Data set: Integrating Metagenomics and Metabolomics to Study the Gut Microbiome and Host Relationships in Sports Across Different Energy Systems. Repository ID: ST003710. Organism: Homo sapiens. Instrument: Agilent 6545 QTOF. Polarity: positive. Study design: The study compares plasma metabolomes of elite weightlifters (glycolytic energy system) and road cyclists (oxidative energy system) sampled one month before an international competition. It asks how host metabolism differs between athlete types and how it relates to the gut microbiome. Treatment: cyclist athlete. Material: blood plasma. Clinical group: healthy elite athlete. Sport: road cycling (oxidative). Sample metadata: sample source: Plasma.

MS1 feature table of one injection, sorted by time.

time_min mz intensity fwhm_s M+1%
8.65 1000.636 1.9e3 9 -
8.65 1096.046 1.7e3 6 66
8.65 1099.677 1.5e3 15 -
8.65 969.936 1.4e3 8 -
8.65 1083.555 1.4e3 4 130
8.65 1050.033 1.4e3 9 -
8.65 963.492 1.4e3 9 -
8.65 968.622 1.4e3 7 -
8.65 1092.857 1.3e3 8 107
8.65 1096.298 1.3e3 14 -
8.65 1090.919 1.3e3 13 -
8.65 963.384 1.3e3 8 -
8.65 1021.528 1.2e3 8 -
8.66 980.113 5.8e3 10 80
8.66 633.255 4.6e3 4 -
8.66 965.771 4.3e3 5 -
8.66 1085.554 4.2e3 8 -
8.66 980.335 4.0e3 8 -
8.66 965.882 3.9e3 9 -
8.66 882.353 3.8e3 9 -
8.66 868.950 3.8e3 10 83
8.66 1089.051 3.7e3 11 -
8.66 985.602 2.9e3 11 -
8.66 980.445 2.7e3 8 -
8.66 966.102 2.6e3 7 -
8.66 1050.411 2.5e3 9 -
8.66 869.550 2.5e3 8 -
8.66 288.156 2.5e3 15 -
8.66 980.556 2.4e3 8 -
8.66 1050.285 2.3e3 10 -
8.66 968.054 2.2e3 11 -
8.66 984.259 2.2e3 9 -
8.66 982.389 2.1e3 9 107
8.66 1000.395 2.0e3 5 -
8.66 968.159 2.0e3 11 -
8.66 985.492 1.8e3 9 -
8.66 1050.041 1.8e3 8 123
8.66 1014.393 1.7e3 10 -
8.66 1092.422 1.7e3 15 -
8.66 1014.771 1.7e3 7 -
8.66 1000.262 1.7e3 6 -
8.66 881.549 1.5e3 8 -
8.66 971.373 1.5e3 11 93
8.66 972.111 1.5e3 4 -
8.66 965.055 1.5e3 7 -
8.66 1091.302 1.4e3 7 85
8.66 981.289 1.4e3 13 -
8.66 968.265 1.3e3 11 -
8.66 983.830 1.3e3 10 -
8.66 1050.793 1.2e3 6 -
8.66 988.612 1.2e3 14 -
8.66 882.306 1.2e3 7 84
8.68 869.147 4.9e3 10 -
8.68 979.668 4.8e3 11 24
8.68 869.248 4.3e3 10 -
8.68 868.848 2.9e3 8 122
8.68 1083.927 2.1e3 5 -
8.68 1088.677 2.1e3 10 180
8.68 1092.544 2.0e3 7 -
8.68 1091.175 1.6e3 8 67
8.68 983.724 1.4e3 9 -
8.68 574.283 1.3e3 7 -
8.70 1073.925 4.2e3 12 -
8.70 980.222 4.2e3 10 -
8.70 965.161 4.1e3 9 107
8.70 954.157 3.4e3 8 109
8.70 289.326 3.1e3 6 -
8.70 1074.176 3.1e3 12 -
8.70 1088.928 2.8e3 9 92
8.70 882.454 2.2e3 12 -
8.70 1073.608 2.0e3 8 -
8.70 954.710 1.9e3 6 -
8.70 1080.543 1.7e3 8 -
8.70 968.281 1.6e3 8 -
8.70 1073.481 1.5e3 8 -
8.70 966.213 1.5e3 8 -
8.70 874.549 1.2e3 8 -
8.70 1085.614 1.2e3 10 -
8.71 1073.299 8.2e3 9 104
8.71 106.086 4.2e3 4 -
8.71 1074.050 4.0e3 12 -
8.71 971.710 2.4e3 8 -
8.71 538.351 2.2e3 5 -
8.71 1088.299 1.4e3 8 -
8.71 1091.044 1.3e3 11 66
8.73 1086.363 7.5e3 8 -
8.73 1086.236 7.2e3 8 -
8.73 1086.485 6.2e3 7 -
8.73 1086.609 5.4e3 9 -
8.73 1086.742 3.0e3 14 -
8.73 1073.051 2.0e3 8 -
8.73 954.044 1.8e3 9 180
8.73 953.933 1.5e3 8 231
8.73 1096.054 1.4e3 8 -
8.73 1096.426 1.3e3 11 -
8.75 342.264 5.4e3 4 -
8.75 1073.173 3.6e3 9 -
8.75 244.264 2.0e3 5 -
8.75 1096.681 1.7e3 11 -
8.75 236.238 1.5e3 4 -
